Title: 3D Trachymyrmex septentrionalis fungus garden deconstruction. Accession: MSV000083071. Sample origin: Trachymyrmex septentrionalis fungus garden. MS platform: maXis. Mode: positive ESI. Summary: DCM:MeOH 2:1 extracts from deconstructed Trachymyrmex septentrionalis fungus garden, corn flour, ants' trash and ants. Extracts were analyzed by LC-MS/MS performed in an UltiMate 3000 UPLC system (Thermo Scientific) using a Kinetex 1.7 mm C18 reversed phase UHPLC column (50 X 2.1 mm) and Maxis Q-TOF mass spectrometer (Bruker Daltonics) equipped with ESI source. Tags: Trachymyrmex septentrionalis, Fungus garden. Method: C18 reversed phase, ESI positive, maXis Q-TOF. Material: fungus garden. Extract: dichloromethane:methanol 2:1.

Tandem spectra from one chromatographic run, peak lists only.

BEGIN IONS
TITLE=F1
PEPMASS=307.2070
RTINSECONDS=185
102.0935 8
116.0727 5
116.1092 74
123.1177 44
124.1245 7
142.1246 6
145.0498 18
159.0667 13
197.1635 5
200.1442 10
201.1265 6
202.1080 100
203.1083 16
206.1177 7
216.1229 67
217.1234 10
228.1219 8
253.1652 6
END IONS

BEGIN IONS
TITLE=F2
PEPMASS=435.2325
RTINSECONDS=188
98.0979 6
133.0506 100
134.0547 5
144.1021 16
155.1180 5
161.0446 6
201.1248 7
202.1098 7
230.1356 4
258.1345 28
276.1443 92
277.1483 10
END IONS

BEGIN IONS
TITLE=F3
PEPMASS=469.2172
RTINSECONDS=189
115.0414 5
116.0722 7
120.0825 5
133.0503 100
134.0549 5
144.1012 16
214.1568 7
242.1486 5
258.1335 22
259.1346 4
276.1430 91
277.1445 9
END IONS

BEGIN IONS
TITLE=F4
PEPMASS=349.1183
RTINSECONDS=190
120.0811 7
202.1076 12
212.0695 9
240.0660 96
241.0717 26
242.0752 4
349.1185 100
END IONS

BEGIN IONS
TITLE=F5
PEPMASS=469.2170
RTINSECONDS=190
98.0980 11
133.0503 100
134.0538 5
144.1034 11
258.1305 18
259.1354 5
276.1434 75
277.1437 15
END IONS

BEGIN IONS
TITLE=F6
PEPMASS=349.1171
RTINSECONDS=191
120.0806 4
188.0702 5
202.1055 9
212.0712 5
240.0653 76
241.0712 23
242.0759 5
321.1209 6
349.1161 100
END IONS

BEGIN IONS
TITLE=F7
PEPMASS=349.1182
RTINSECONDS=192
212.0688 7
240.0654 74
241.0710 27
349.1161 100
END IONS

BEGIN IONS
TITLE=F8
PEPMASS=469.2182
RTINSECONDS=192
120.0779 5
133.0501 82
134.0547 5
136.0781 8
144.1020 33
156.0791 8
161.0464 5
178.0852 6
189.1034 7
201.1271 4
230.1387 7
235.1063 5
258.1336 39
259.1278 5
276.1438 100
277.1473 8
END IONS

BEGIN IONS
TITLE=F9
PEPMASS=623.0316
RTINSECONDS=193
287.9471 5
289.9413 5
331.9520 11
351.9592 8
353.9537 5
393.9688 18
395.9651 4
413.9742 11
415.9708 13
455.9864 20
457.9830 5
475.9914 19
477.9886 37
478.9828 5
540.0042 92
541.0065 11
558.0137 30
623.0291 100
END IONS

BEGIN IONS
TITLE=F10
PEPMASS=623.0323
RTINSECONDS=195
289.9427 6
331.9546 9
351.9611 7
373.9666 4
393.9706 20
413.9768 12
415.9736 13
455.9891 17
457.9856 6
475.9937 19
477.9916 34
478.9914 4
540.0085 99
541.0115 13
558.0181 32
559.0231 5
623.0343 100
END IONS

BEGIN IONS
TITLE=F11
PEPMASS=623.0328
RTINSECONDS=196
289.9397 6
329.9541 4
331.9514 10
351.9580 7
353.9527 5
393.9673 20
395.9647 4
413.9746 13
415.9683 11
455.9849 15
457.9785 6
475.9893 19
477.9854 32
478.9826 4
540.0026 89
541.0040 11
558.0137 30
623.0286 100
END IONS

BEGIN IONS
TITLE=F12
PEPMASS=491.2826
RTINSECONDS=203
146.1138 2
201.1293 2
202.1106 4
217.1010 2
235.0750 2
261.1341 2
275.1097 48
276.1133 7
329.2308 3
433.2811 5
455.2591 9
473.2696 23
474.2741 5
491.2832 100
END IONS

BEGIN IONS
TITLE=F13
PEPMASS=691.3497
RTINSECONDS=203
116.0686 9
143.1174 12
183.1426 8
213.1266 11
233.1661 39
234.1648 14
261.1624 31
276.1410 8
285.1399 8
285.1897 8
318.1804 100
319.1823 27
403.2623 27
431.2630 20
432.1874 8
432.2589 8
622.0295 11
649.4834 8
END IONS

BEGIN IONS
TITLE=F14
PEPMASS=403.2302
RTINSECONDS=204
120.0860 7
130.0678 9
133.1129 7
146.1167 8
158.1210 8
175.1334 8
183.0748 9
185.0986 16
201.1239 15
217.1252 9
249.1008 7
251.0804 9
285.1505 7
298.1657 8
337.2057 11
385.2148 26
401.2092 9
403.2304 100
END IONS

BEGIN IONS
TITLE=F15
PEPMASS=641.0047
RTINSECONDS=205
162.0539 10
187.1391 8
213.1283 18
236.0545 11
246.1409 8
248.1597 12
255.1440 13
272.1602 8
277.1862 8
309.1557 10
310.1779 8
342.1966 9
406.1526 8
517.9934 10
540.0055 10
602.0253 100
603.0303 26
639.2825 8
END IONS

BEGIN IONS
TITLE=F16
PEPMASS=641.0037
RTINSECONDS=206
120.0789 11
201.1231 11
223.1107 9
248.9844 10
275.1310 8
284.0844 11
301.1602 10
310.1183 8
317.1381 9
358.1517 9
377.1781 11
408.1818 9
412.1342 9
493.2179 12
602.0222 100
603.0312 23
639.3055 11
639.3414 10
END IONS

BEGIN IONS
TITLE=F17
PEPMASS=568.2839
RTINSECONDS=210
110.0725 5
125.0201 5
133.0511 40
143.0282 16
144.0995 5
184.0928 9
185.0934 6
201.0944 16
202.1006 60
228.1346 5
245.0819 10
246.0911 39
247.0886 6
262.1273 13
276.1443 100
277.1489 22
375.2125 8
565.3636 7
END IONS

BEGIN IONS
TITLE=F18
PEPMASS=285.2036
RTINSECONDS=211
102.0925 12
121.1047 3
123.1159 10
127.0347 2
131.0882 3
145.0501 25
146.0519 2
162.0763 3
169.0941 2
184.1315 7
188.1012 2
202.1085 36
203.1104 6
216.1041 32
227.1356 3
228.1231 3
245.1482 4
285.2027 100
END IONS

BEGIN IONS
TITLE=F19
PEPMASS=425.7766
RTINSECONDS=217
123.1171 54
145.0490 22
159.1187 11
166.1585 14
184.1333 10
202.1069 100
218.1112 12
223.0915 50
228.1205 12
233.1249 10
245.1503 29
262.1369 13
284.1889 12
285.1853 17
309.0835 21
316.1114 11
324.2196 12
384.7340 13
END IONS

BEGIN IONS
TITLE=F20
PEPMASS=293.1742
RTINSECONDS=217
99.0460 25
102.0936 54
123.0946 6
123.1187 17
127.0352 6
131.0896 6
145.0483 30
159.0667 24
185.1231 6
193.1385 9
202.1068 100
203.1109 7
216.1199 35
218.1301 5
227.1433 5
228.1252 13
228.1457 8
293.1743 19
END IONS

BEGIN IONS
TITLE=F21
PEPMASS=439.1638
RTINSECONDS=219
115.0363 10
120.0833 5
123.1186 7
175.1098 5
185.0999 7
195.0727 6
202.1098 13
213.0818 6
216.1268 11
228.1228 12
231.0900 6
232.0946 6
239.0587 14
257.0711 58
258.0710 5
275.0793 100
276.0854 18
293.0921 8
END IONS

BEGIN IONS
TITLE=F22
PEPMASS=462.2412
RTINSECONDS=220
127.0335 51
128.0352 6
135.0823 6
147.1169 6
156.0772 6
173.0970 35
184.0897 43
185.1021 10
186.1074 39
201.1281 100
202.1348 9
230.0986 7
273.1692 7
328.1618 5
386.2258 7
401.1905 5
418.2580 36
420.2554 7
END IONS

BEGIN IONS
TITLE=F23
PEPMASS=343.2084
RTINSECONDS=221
109.1002 2
120.0812 2
123.1097 2
143.0303 15
145.0494 4
149.1008 1
168.0787 2
198.1816 2
202.1122 3
227.1427 2
228.1210 3
239.1297 1
267.0796 1
274.1121 1
307.1802 3
325.1952 10
326.1939 2
343.2077 100
END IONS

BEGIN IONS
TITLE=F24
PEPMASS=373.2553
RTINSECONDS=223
124.0042 7
124.0746 10
138.0614 6
145.0457 7
152.0693 13
166.0478 8
181.0629 8
190.0519 7
201.1350 6
216.1186 7
225.1051 7
233.1232 9
243.0750 7
262.0354 6
271.9529 6
321.1368 10
371.2380 10
373.2513 100
END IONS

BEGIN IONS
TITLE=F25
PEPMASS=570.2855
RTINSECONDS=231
125.0168 4
143.0273 23
184.0918 5
187.0181 6
202.1009 100
203.0994 9
228.0834 5
246.0895 66
247.0973 7
END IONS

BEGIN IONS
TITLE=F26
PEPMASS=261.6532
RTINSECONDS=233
95.0784 5
102.0919 27
116.1061 5
126.0244 8
127.0337 27
135.0795 5
140.1061 6
145.0497 8
170.0110 7
185.0964 100
186.1014 16
187.0956 10
195.0708 5
202.1080 46
203.1163 8
228.1209 6
228.1477 5
246.1357 5
END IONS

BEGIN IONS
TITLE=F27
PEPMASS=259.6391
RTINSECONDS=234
102.0930 6
112.0744 8
126.0235 13
127.0341 20
129.0261 6
130.0796 7
139.0461 6
149.1016 7
170.0733 8
171.0280 7
171.0810 6
175.1089 6
176.1474 10
180.1611 7
185.0999 100
186.1034 20
202.1285 6
230.0964 16
END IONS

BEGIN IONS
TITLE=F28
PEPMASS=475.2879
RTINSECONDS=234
261.1281 8
275.0734 4
275.1093 72
276.1126 8
399.2724 4
417.2868 3
457.2772 43
458.2772 10
475.2874 100
END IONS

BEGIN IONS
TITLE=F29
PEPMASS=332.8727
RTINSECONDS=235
99.0416 6
109.1045 6
123.1177 6
143.0993 15
145.0505 19
159.0666 19
162.0741 6
186.1138 7
186.1329 6
202.1081 100
216.1222 62
227.1410 12
228.1247 7
245.1465 14
246.1525 6
259.0476 6
324.2153 9
325.2161 6
END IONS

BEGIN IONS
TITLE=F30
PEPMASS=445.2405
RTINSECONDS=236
111.0780 3
124.1211 5
198.1114 4
202.1053 6
213.1242 5
231.0841 28
232.0873 5
237.1513 4
240.1596 24
241.1660 5
246.1340 4
272.1912 6
284.1798 4
371.1685 4
387.2437 4
427.2342 12
428.2335 5
445.2395 100
END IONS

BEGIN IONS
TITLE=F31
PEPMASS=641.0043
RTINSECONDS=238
118.0777 8
119.0772 9
185.0653 8
242.1145 12
297.0659 8
303.1479 8
340.9836 8
422.1855 8
454.2698 11
540.0084 13
580.2551 10
582.0151 10
602.0213 100
603.0251 23
622.0308 8
638.3212 8
639.3317 11
641.0052 17
END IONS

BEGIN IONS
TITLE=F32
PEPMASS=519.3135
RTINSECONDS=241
261.1283 5
301.1236 5
319.1359 96
320.1387 13
478.3091 4
483.2925 4
501.3062 29
502.3082 4
519.3117 100
END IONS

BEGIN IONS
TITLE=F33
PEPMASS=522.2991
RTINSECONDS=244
127.0346 16
185.0983 100
186.1035 22
187.0910 12
198.1891 18
216.1201 13
229.0868 22
281.0630 10
319.1315 31
320.1462 10
419.2366 22
424.2105 11
478.2993 14
479.3216 11
501.3055 13
502.3036 10
519.3149 50
520.3098 24
END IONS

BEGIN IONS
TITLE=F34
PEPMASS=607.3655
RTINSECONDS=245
202.1032 2
204.0649 1
230.1031 2
240.9539 2
373.1951 2
407.1879 21
408.1896 2
434.2657 1
509.1896 1
531.3672 3
533.3101 2
549.3519 5
571.3377 9
572.3580 2
589.3522 20
590.3544 6
605.3548 2
607.3651 100
END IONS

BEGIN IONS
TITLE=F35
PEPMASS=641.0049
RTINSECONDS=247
203.0353 7
253.1681 11
300.2006 7
305.1343 7
311.1865 6
330.0720 13
337.2106 10
351.9620 7
385.1695 7
411.9259 7
425.1180 7
447.3130 10
477.0563 7
527.2732 8
573.9633 9
602.0244 100
602.2992 7
603.0161 22
END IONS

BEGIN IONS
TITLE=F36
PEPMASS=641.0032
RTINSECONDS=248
115.0391 7
133.0560 7
182.0543 7
184.1682 6
198.1444 6
256.0734 6
327.1081 8
442.5082 8
472.2306 6
511.2477 7
518.0022 7
538.0200 7
540.0107 12
582.0056 7
602.0174 100
603.0212 19
606.3248 6
641.0029 13
END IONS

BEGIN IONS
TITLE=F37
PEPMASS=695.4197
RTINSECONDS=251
133.0577 8
142.0561 6
200.1376 7
203.0610 7
217.1055 9
232.1652 10
235.0675 6
355.1469 6
371.1499 7
400.0987 8
435.2124 7
456.0100 6
544.2012 7
570.2738 6
602.0384 7
677.4029 10
678.4238 11
695.4145 100
END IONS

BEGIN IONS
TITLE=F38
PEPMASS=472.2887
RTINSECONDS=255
101.0249 6
102.0929 8
115.0413 6
123.1194 20
145.0508 7
159.0660 19
201.1105 15
202.1089 6
216.1232 100
217.1339 6
242.1381 6
258.1704 79
259.1752 7
275.1099 15
284.1862 4
457.2741 13
472.2912 8
END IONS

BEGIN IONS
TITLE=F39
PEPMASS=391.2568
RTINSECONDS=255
99.0447 4
102.0920 9
140.0472 4
142.1277 6
150.0304 4
153.1120 4
156.1120 4
185.0980 7
198.1848 100
199.1904 17
202.1090 17
216.1287 9
228.1199 5
234.0809 4
242.1331 5
END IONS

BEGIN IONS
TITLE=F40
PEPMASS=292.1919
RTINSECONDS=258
95.0495 8
99.0477 18
103.0964 9
105.0698 9
123.1165 22
133.0993 7
143.0885 11
144.0608 7
145.0503 20
169.0975 7
172.0243 7
202.1064 100
203.1079 8
216.1267 16
221.0718 7
227.1351 7
229.1891 7
245.1497 11
END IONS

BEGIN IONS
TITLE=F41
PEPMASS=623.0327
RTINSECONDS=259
287.9481 5
289.9442 6
331.9526 13
351.9610 8
353.9543 5
393.9710 21
395.9652 4
413.9757 12
415.9728 13
455.9879 21
457.9833 7
475.9951 23
477.9900 38
478.9881 5
540.0066 100
541.0104 10
558.0176 34
623.0329 92
END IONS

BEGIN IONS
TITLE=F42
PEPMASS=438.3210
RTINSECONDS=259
195.1405 10
298.2043 38
299.2033 10
300.2063 4
338.2311 100
339.2398 17
388.2435 8
438.3183 33
END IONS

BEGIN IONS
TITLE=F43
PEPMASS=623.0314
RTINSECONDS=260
287.9473 5
289.9424 7
291.9367 6
331.9525 13
351.9594 9
353.9536 6
393.9687 23
395.9653 6
413.9771 13
415.9720 13
455.9859 23
457.9811 6
475.9928 24
477.9879 39
540.0054 100
541.0068 14
558.0152 39
623.0306 93
END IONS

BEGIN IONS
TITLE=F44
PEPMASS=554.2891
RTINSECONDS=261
95.0616 19
111.0568 6
139.0528 8
153.1273 8
154.1362 41
185.1007 6
197.1155 24
198.1255 100
199.1267 16
202.0405 5
212.1036 15
217.0755 4
244.0745 4
292.1167 4
387.2658 14
446.3322 4
510.2987 5
554.2878 5
END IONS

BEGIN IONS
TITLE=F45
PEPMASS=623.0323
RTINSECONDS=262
269.9361 5
289.9435 6
331.9517 11
349.9630 4
351.9594 8
373.9637 4
393.9686 20
413.9767 14
415.9716 15
455.9881 18
457.9833 6
475.9937 23
477.9898 39
478.9870 5
540.0056 94
541.0061 14
558.0175 33
623.0320 100
END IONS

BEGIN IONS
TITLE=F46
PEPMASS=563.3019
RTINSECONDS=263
109.1023 4
158.0220 4
164.9377 4
252.1338 4
278.0989 5
303.1472 4
305.1573 7
324.9575 4
349.1809 12
363.1634 53
407.1877 34
408.1878 6
487.3185 4
502.2585 4
505.3030 16
545.3317 22
546.3338 12
563.3007 100
END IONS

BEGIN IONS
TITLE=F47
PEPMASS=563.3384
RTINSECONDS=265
111.0855 6
125.1013 5
222.0226 9
287.2084 6
299.0490 5
362.1271 5
363.1608 41
364.1669 9
388.1762 5
407.1862 7
416.2016 5
452.1980 5
487.3204 7
545.2554 8
545.3345 11
546.3431 5
561.2297 5
563.3365 100
END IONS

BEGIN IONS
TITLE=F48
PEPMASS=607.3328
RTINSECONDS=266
123.0795 18
152.1405 15
195.1248 15
211.1494 18
220.1138 17
272.1300 15
303.2331 23
318.9942 25
361.1921 16
407.1906 100
408.1977 16
409.1580 17
451.2119 29
452.1826 16
547.3110 23
549.3593 20
589.3557 82
590.3759 19
END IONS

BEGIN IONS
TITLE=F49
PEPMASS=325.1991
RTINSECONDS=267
109.0279 6
109.0651 7
110.0399 9
110.0716 7
123.0412 6
123.1159 10
135.1169 7
145.0533 6
155.0910 7
156.0962 6
173.1292 5
201.1463 6
202.1060 19
207.0824 6
225.1107 100
226.1158 18
243.1729 8
307.1974 8
END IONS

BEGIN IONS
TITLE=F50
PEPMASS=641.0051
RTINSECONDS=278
101.1093 12
146.1027 9
171.0241 9
182.1021 9
201.1226 10
207.1283 10
269.1917 9
352.1629 10
421.0359 10
436.0783 10
525.2441 9
534.7202 10
542.0029 9
582.0346 12
602.0205 100
603.0303 15
607.2582 9
637.9937 11
END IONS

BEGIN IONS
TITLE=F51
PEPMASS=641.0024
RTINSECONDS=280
130.0840 6
172.0557 6
204.0661 6
217.1337 6
222.0966 8
224.1257 8
250.1804 10
263.1039 6
302.0379 7
319.2034 9
364.3282 7
375.0567 6
399.0503 6
452.1622 6
540.0061 6
602.0289 100
603.0417 9
638.2618 9
END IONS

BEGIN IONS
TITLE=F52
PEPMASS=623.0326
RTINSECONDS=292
269.9354 5
287.9467 5
289.9429 9
290.9295 5
331.9536 14
333.9510 5
351.9598 10
393.9706 23
413.9774 16
415.9730 14
455.9876 19
457.9830 7
475.9933 24
477.9896 41
540.0066 100
541.0074 14
558.0171 35
623.0316 96
END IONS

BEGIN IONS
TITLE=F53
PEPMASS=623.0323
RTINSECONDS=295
289.9417 5
290.9276 5
291.9394 5
329.9565 4
331.9549 10
351.9604 7
353.9559 4
393.9701 18
413.9757 12
415.9712 11
455.9867 18
457.9812 6
475.9926 19
477.9885 34
540.0053 89
541.0073 11
558.0156 33
623.0312 100
END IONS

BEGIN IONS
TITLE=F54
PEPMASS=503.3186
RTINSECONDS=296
261.1293 9
319.1366 100
320.1422 10
485.3062 56
486.3117 14
503.3156 68
END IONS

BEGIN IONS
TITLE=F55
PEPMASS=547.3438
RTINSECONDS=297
224.0393 4
305.1566 8
363.1628 54
364.1685 10
471.3271 4
489.3414 5
529.3333 60
530.3374 16
531.3390 5
547.3434 100
END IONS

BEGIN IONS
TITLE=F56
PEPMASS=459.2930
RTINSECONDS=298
131.0873 4
135.0775 4
186.0778 7
189.0938 8
195.1176 6
201.1286 6
221.1284 6
275.1110 98
276.1114 4
288.1938 10
441.2826 100
442.2893 14
459.2901 67
END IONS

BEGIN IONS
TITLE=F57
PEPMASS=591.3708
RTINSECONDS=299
349.1795 3
407.1871 25
408.1930 4
515.3553 3
533.3669 5
534.3724 2
573.3601 46
574.3635 15
575.3682 3
591.3701 100
END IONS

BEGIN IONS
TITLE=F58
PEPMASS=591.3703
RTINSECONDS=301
349.1800 3
407.1863 18
408.1930 4
515.3535 3
533.3721 5
534.3702 3
573.3612 32
574.3612 11
575.3596 4
589.3419 1
591.3708 100
END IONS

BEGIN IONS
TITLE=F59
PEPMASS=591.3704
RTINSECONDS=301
407.1883 26
408.1879 3
515.3544 3
533.3685 4
573.3596 46
574.3631 16
575.3638 3
591.3722 100
END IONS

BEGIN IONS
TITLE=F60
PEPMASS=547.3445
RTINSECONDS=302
120.0811 7
139.0370 4
159.0302 5
175.1025 4
213.1402 4
280.0284 5
291.1698 5
363.1616 55
364.1509 5
365.1725 9
471.3239 6
484.2822 4
489.3481 11
513.2776 6
529.3334 40
530.3326 17
531.3352 7
547.3460 100
END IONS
